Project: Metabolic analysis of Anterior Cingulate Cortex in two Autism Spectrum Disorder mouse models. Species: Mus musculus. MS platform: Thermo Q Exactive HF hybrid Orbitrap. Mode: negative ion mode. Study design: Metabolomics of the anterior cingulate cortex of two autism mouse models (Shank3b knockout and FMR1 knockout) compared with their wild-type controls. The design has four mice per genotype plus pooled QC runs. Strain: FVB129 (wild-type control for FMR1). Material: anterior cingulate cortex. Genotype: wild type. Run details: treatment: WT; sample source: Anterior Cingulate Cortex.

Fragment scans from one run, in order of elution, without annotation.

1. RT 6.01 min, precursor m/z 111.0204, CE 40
111.020 | 9999
67.019 | 3247

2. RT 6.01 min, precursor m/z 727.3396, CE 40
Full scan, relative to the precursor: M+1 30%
500.921 | 9999
200.983 | 8954
79.971 | 8578
104.050 | 7280

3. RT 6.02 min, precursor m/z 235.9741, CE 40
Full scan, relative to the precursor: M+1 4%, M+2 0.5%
59.014 | 9999
191.984 | 747
235.974 | 503

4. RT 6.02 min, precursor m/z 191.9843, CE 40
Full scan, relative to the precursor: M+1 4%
59.014 | 9999
107.927 | 492

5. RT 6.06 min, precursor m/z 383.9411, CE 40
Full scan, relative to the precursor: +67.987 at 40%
59.014 | 9999
235.974 | 5371
207.980 | 3630
193.963 | 3432

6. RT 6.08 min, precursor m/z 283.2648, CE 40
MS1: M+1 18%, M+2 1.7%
283.265 | 9999
283.340 | 141
283.169 | 94

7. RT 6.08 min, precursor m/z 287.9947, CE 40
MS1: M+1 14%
59.014 | 9999
227.975 | 1661
153.929 | 1261
80.978 | 1210

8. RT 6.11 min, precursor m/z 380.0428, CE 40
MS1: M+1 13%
320.022 | 9999
160.451 | 2800
50.453 | 2680
111.382 | 2661
72.530 | 2607
250.440 | 2529
75.745 | 2441
110.075 | 2267
50.305 | 2265
106.276 | 2241

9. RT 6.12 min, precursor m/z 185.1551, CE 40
185.156 | 9999
99.926 | 3723

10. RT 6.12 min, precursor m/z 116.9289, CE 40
116.929 | 9999
99.926 | 3418
100.926 | 387

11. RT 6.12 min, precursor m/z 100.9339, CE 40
100.934 | 9999
57.035 | 923
68.998 | 905
60.032 | 862

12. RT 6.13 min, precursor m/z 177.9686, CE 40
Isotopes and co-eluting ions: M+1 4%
59.014 | 9999

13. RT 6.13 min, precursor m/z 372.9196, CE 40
59.014 | 9999
292.131 | 2364
99.064 | 2093
221.946 | 1719
73.923 | 1680

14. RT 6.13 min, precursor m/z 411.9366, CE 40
59.014 | 9999
235.975 | 6074
302.274 | 1798
157.140 | 1756
235.290 | 1629
375.251 | 1576
115.095 | 1478
348.134 | 1466
209.841 | 1444
99.925 | 1372

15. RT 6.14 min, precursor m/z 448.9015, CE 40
258.976 | 9999
334.388 | 9926
302.295 | 9823
118.110 | 9008
388.878 | 8534
413.005 | 8393
147.146 | 8359
336.241 | 7992
129.032 | 7436

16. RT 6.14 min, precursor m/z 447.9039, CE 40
172.966 | 9999
77.097 | 9579
127.004 | 9472
391.842 | 9276

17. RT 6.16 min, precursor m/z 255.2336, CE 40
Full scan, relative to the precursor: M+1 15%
255.234 | 9999
255.301 | 106
255.147 | 55

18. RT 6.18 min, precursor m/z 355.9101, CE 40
302.282 | 9999
59.014 | 8510
177.968 | 7206
265.271 | 6069
53.952 | 5512
83.890 | 5361

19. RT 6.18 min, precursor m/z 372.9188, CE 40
59.014 | 9999
299.823 | 2822
93.122 | 2286
50.164 | 2240

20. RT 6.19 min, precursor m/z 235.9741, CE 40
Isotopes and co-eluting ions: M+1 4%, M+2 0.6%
59.014 | 9999
191.984 | 746
235.974 | 510

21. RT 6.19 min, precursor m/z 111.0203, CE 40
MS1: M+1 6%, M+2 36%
111.020 | 9999
70.884 | 2627

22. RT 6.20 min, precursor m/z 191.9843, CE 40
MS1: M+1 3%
59.014 | 9999
107.926 | 538

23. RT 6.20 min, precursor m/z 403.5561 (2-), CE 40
78.959 | 9999
134.047 | 2384
302.280 | 2331
173.961 | 1814
252.532 | 1728
743.077 | 1637
115.521 | 1595
229.954 | 1590
78.537 | 1555
713.234 | 1529
513.549 | 1500
521.448 | 1443
71.081 | 1346

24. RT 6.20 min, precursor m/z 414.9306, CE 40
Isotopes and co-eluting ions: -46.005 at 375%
65.234 | 9999
343.645 | 9804
149.132 | 9604

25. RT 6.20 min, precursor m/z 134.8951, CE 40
134.895 | 9999
99.926 | 574
82.934 | 118
107.051 | 110

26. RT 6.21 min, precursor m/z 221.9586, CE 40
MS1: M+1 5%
59.014 | 9999
177.968 | 6015
102.300 | 937
218.038 | 810
53.294 | 727

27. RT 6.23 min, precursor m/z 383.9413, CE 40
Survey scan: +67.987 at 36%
59.014 | 9999
235.974 | 4226
264.301 | 3247
244.821 | 3066
152.968 | 2983
150.139 | 2688

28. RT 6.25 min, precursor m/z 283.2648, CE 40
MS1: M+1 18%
283.265 | 9999
283.342 | 109
283.163 | 54

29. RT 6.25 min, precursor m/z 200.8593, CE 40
99.926 | 9999
200.860 | 6689
59.014 | 4677

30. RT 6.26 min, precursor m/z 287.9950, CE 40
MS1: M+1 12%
59.014 | 9999
63.968 | 1125
60.901 | 991
102.906 | 987

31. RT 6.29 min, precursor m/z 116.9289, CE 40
116.929 | 9999
99.926 | 3481
100.926 | 441

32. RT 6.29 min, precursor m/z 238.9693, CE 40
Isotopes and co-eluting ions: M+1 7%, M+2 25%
59.014 | 9999
116.929 | 3017
194.906 | 2226
142.925 | 851
211.946 | 519
152.933 | 518
220.904 | 444
238.969 | 406

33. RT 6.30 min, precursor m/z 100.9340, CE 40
100.934 | 9999
57.035 | 1150
68.998 | 1023

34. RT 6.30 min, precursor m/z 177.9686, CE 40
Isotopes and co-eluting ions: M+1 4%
59.014 | 9999

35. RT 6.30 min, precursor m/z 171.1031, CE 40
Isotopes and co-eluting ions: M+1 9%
171.103 | 9999
127.113 | 1067

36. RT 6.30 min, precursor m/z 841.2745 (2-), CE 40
1173.872 | 9999
891.494 | 9413
903.941 | 8529
346.320 | 8300
305.698 | 8261
394.002 | 8134
138.723 | 7743
388.820 | 7045
152.455 | 6630
147.729 | 6581

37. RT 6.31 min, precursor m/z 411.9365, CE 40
59.014 | 9999
235.974 | 7065
302.281 | 2964
234.978 | 2292
360.046 | 2165
90.107 | 1853

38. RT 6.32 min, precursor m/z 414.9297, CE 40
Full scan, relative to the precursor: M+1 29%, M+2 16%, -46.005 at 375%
66.202 | 9999
385.392 | 8554
50.720 | 8022
292.085 | 7958
232.086 | 7875
222.429 | 6777

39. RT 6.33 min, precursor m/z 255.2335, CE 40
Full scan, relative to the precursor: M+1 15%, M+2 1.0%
255.234 | 9999
255.168 | 115
255.318 | 74

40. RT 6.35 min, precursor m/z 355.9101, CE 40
127.354 | 9999
140.570 | 9672
59.014 | 9560
214.146 | 9457
169.280 | 9257
57.481 | 9179
58.989 | 9086
51.350 | 8944
80.592 | 8915
62.248 | 8886
68.153 | 8739
80.198 | 8412
61.328 | 7690
